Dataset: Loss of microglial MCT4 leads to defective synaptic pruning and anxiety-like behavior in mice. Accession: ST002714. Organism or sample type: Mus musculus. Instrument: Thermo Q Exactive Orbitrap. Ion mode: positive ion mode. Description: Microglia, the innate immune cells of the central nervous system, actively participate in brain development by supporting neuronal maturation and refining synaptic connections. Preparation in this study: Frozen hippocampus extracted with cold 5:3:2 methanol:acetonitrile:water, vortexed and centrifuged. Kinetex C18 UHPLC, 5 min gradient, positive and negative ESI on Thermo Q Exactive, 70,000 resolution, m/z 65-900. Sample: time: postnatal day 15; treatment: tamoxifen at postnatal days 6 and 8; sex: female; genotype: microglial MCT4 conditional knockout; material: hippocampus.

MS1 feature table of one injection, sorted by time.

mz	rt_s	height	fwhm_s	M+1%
90.065	218	3.5e3	7	-
87.062	218	3.2e3	5	-
759.069	218	2.7e3	10	-
356.201	218	1.9e3	10	-
153.139	218	2.3e5	4	-
81.393	218	5.1e3	7	-
93.057	218	4.0e3	6	-
816.547	218	3.5e3	6	-
88.060	218	2.2e3	4	-
745.055	218	1.9e3	5	-
90.091	218	1.9e3	18	-
84.731	218	1.8e3	8	-
90.977	219	1.3e5	4	-
84.045	219	6.1e4	8	-
74.060	219	2.1e4	11	6
110.522	219	3.9e3	9	-
81.045	219	1.7e5	2	-
140.082	219	6.0e4	2	-
99.055	219	4.7e4	2	-
100.063	219	4.5e4	3	-
85.040	219	4.3e4	3	-
86.097	219	3.4e4	3	-
95.061	219	2.1e4	2	-
179.093	219	2.0e4	2	-
71.061	219	1.6e4	3	-
72.068	219	1.6e4	3	-
85.076	219	1.3e4	4	-
98.071	219	1.1e4	4	-
120.056	219	6.0e3	3	-
110.071	219	5.4e3	3	-
148.087	219	3.8e3	2	-
70.065	219	2.2e3	4	-
87.055	219	2.2e3	10	-
702.214	220	3.5e3	3	-
149.083	220	2.0e3	6	-
81.393	221	4.5e3	5	-
100.076	221	2.7e3	7	-
494.810	221	2.4e3	4	-
196.017	221	2.0e3	4	-
170.097	222	3.0e5	3	-
79.990	222	1.7e4	6	-
118.123	222	6.8e3	3	-
206.886	222	4.4e3	6	-
105.111	222	3.4e3	7	-
666.604	222	2.5e3	11	-
442.797	222	2.2e3	5	-
292.846	222	2.0e3	5	-
754.573	222	1.9e3	6	-
81.988	222	1.8e3	4	-
338.342	223	3.3e4	3	19
153.139	223	2.2e5	4	-
144.978	223	1.4e4	3	-
799.545	223	9.2e3	6	-
146.988	223	3.8e3	3	-
324.244	223	3.1e3	5	-
344.280	224	2.5e4	6	26
550.629	224	5.6e3	9	37
115.070	224	1.9e3	9	-
342.337	225	6.4e3	4	-
792.555	225	8.3e4	7	-
150.128	225	7.0e4	24	-
724.528	225	3.9e4	6	-
798.542	225	1.9e4	6	-
751.546	225	1.4e4	6	28
797.589	225	6.7e3	4	-
771.515	225	6.3e3	6	-
770.567	225	6.2e3	3	67
808.078	225	6.1e3	12	-
90.065	225	5.9e3	4	-
813.616	225	5.9e3	3	-
858.596	225	4.8e3	3	-
776.557	225	4.7e3	3	-
796.077	225	4.1e3	3	-
716.523	225	3.3e3	2	-
88.060	225	3.2e3	3	-
144.992	225	3.1e3	4	-
860.615	225	2.6e3	3	-
798.092	225	2.3e3	5	-
780.588	225	2.3e3	3	-
781.593	225	1.9e3	4	-
80.502	225	1.8e3	6	-
814.537	226	2.3e4	6	54
746.511	226	1.5e4	4	-
794.563	226	1.2e4	7	-
84.507	226	7.5e3	3	-
773.530	226	7.3e3	4	-
769.054	226	7.1e3	6	118
837.618	226	6.0e3	3	-
768.589	226	4.2e3	2	-
154.990	226	5.5e4	1	-
132.003	226	5.0e5	2	-
732.554	226	4.9e5	5	46
80.948	226	4.1e5	1	-
810.601	226	2.7e5	5	-
754.537	226	2.3e5	1	47
758.570	226	1.9e5	2	52
358.217	226	1.5e5	2	-
786.602	226	1.4e5	3	-
850.555	226	1.1e5	1	-
496.340	226	1.1e5	2	-
832.584	226	1.0e5	2	-
522.356	226	8.0e4	1	-
518.322	226	7.6e4	1	-
788.615	226	6.2e4	2	-
809.588	226	6.1e4	2	-
834.600	226	5.6e4	2	-
707.542	226	5.6e4	1	-
812.608	226	4.4e4	2	-
236.907	227	5.8e5	1	-
194.118	227	3.0e5	2	-
108.081	227	2.6e5	1	-
97.076	227	1.8e5	2	-
286.892	227	6.7e5	2	-
86.097	227	5.9e5	2	-
134.530	227	4.1e5	3	-
474.846	227	3.8e5	3	-
72.937	227	3.7e5	2	-
167.982	227	3.7e5	3	-
179.025	227	2.9e5	3	-
339.904	227	2.5e5	4	-
444.763	227	2.0e5	4	-
407.259	227	1.8e5	1	-
148.112	227	1.7e5	2	-
125.038	227	1.6e5	7	-
188.958	228	6.7e5	2	-
185.008	228	5.7e5	3	-
95.044	228	5.3e5	3	-
105.954	228	4.9e5	2	-
405.824	228	4.3e5	2	-
114.558	228	4.2e5	3	-
219.033	228	4.1e5	2	-
127.967	228	3.8e5	4	-
99.512	228	3.5e5	6	-
305.899	228	3.4e5	2	-
159.969	228	3.1e5	5	-
126.956	228	3.1e5	3	-
89.002	228	2.8e5	3	-
99.011	228	2.7e5	5	-
195.512	228	2.7e5	2	-
206.014	228	2.6e5	3	-
269.921	228	2.6e5	3	-
70.493	228	2.6e5	2	-
67.996	228	2.5e5	3	-
132.032	228	6.7e5	3	-
98.961	228	6.3e5	3	-
310.948	228	6.1e5	3	-
315.941	228	5.8e5	3	-
300.921	228	5.3e5	2	-
563.777	228	5.0e5	2	-
230.889	228	4.8e5	2	-
94.545	228	4.6e5	5	-
401.246	228	4.4e5	3	44
234.459	228	4.4e5	3	-
466.705	228	3.8e5	2	48
162.472	228	3.8e5	2	-
298.274	228	3.8e5	2	-
419.755	228	3.8e5	2	-
505.749	228	3.7e5	2	-
174.002	228	3.7e5	3	-
103.532	228	3.7e5	3	-
142.984	228	3.3e5	3	-
311.946	228	3.2e5	2	-
69.994	228	3.0e5	3	-
160.984	228	3.0e5	7	-
172.976	228	3.0e5	3	-
82.019	228	2.8e5	2	-
184.018	228	2.8e5	3	-
143.061	228	2.7e5	2	-
334.911	228	2.6e5	2	-
100.932	228	2.6e5	3	-
224.988	228	2.5e5	7	-
478.329	228	2.4e5	2	-
133.973	228	2.4e5	3	-
493.248	228	2.3e5	1	-
316.937	228	2.3e5	2	-
142.991	228	2.3e5	4	-
99.959	228	2.2e5	3	-
211.010	228	2.2e5	4	-
456.878	228	2.1e5	1	-
167.986	228	2.1e5	3	-
166.487	228	2.1e5	3	-
414.253	228	2.1e5	3	-
192.062	228	1.9e5	3	-
113.519	228	1.7e5	5	-
164.991	228	1.7e5	2	-
197.013	228	1.6e5	5	-
72.937	228	6.7e5	2	-
406.747	228	6.6e5	3	43
178.027	228	6.5e5	2	-
169.006	228	6.4e5	3	-
296.146	228	5.5e5	3	-
200.013	228	5.5e5	3	-
112.518	228	5.5e5	1	-
472.735	228	4.7e5	2	52
420.763	228	4.3e5	3	54
415.261	228	4.1e5	3	-
84.960	228	4.0e5	3	-
185.024	228	4.0e5	11	-
313.929	228	4.0e5	5	-
418.748	228	3.8e5	3	48
